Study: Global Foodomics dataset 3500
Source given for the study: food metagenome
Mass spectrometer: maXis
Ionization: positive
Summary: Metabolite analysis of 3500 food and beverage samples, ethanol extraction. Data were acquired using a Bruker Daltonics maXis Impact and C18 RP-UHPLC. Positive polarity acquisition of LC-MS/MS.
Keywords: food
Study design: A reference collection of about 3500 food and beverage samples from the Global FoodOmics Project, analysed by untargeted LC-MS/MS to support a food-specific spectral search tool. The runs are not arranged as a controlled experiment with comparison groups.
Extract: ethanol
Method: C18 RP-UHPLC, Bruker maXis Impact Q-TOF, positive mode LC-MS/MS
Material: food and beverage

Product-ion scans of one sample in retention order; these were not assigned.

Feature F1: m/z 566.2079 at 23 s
119.046:55; 123.044:66; 136.076:652; 147.045:70; 165.055:839; 166.060:77; 182.082:999; 183.085:112; 291.094:46; 365.105:54

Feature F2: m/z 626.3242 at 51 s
414.211:47; 478.992:24; 540.007:24; 541.011:100; 542.011:31; 559.024:31; 622.029:51; 623.032:999; 624.035:260; 626.324:144

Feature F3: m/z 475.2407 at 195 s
136.076:546; 143.117:99; 160.075:98; 178.086:148; 223.108:999; 224.110:102; 237.136:184; 251.103:183; 308.124:135; 415.194:116

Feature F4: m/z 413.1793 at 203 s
120.080:267; 162.093:102; 166.088:289; 184.073:82; 190.085:54; 208.098:225; 413.178:999

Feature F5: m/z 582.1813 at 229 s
97.028:999; 106.026:71; 124.040:74; 151.041:49; 220.060:786; 221.062:66; 238.072:119; 254.070:89; 400.123:62; 442.135:101

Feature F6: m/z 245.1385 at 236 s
79.055:46; 97.102:47; 125.096:83; 172.076:999; 173.080:135; 198.091:187; 199.092:34; 226.090:45

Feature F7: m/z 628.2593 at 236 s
97.028:690; 173.130:99; 191.143:112; 220.061:999; 221.066:94; 238.072:249; 256.081:138; 365.121:291; 400.126:632; 401.127:155

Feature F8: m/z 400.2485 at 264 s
105.070:579; 106.073:67; 204.139:61; 398.232:46; 400.249:999

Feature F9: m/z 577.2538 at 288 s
186.089:20; 210.090:291; 211.094:47; 232.098:16; 254.079:999; 255.084:117; 256.086:22; 300.118:29; 487.149:11; 501.129:15

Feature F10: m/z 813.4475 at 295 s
183.150:426; 211.146:647; 229.118:254; 324.227:320; 326.171:999; 375.204:276; 439.257:658; 552.339:503; 585.338:764; 586.347:236

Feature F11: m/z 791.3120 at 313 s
331.194:60; 332.193:57; 353.180:38; 399.125:112; 461.127:838; 462.129:140; 463.141:46; 644.003:39; 791.309:999

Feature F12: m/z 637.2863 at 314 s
103.042:76; 127.038:175; 145.050:200; 187.062:73; 239.182:384; 240.185:57; 267.172:63; 285.187:999; 286.189:190; 331.190:437
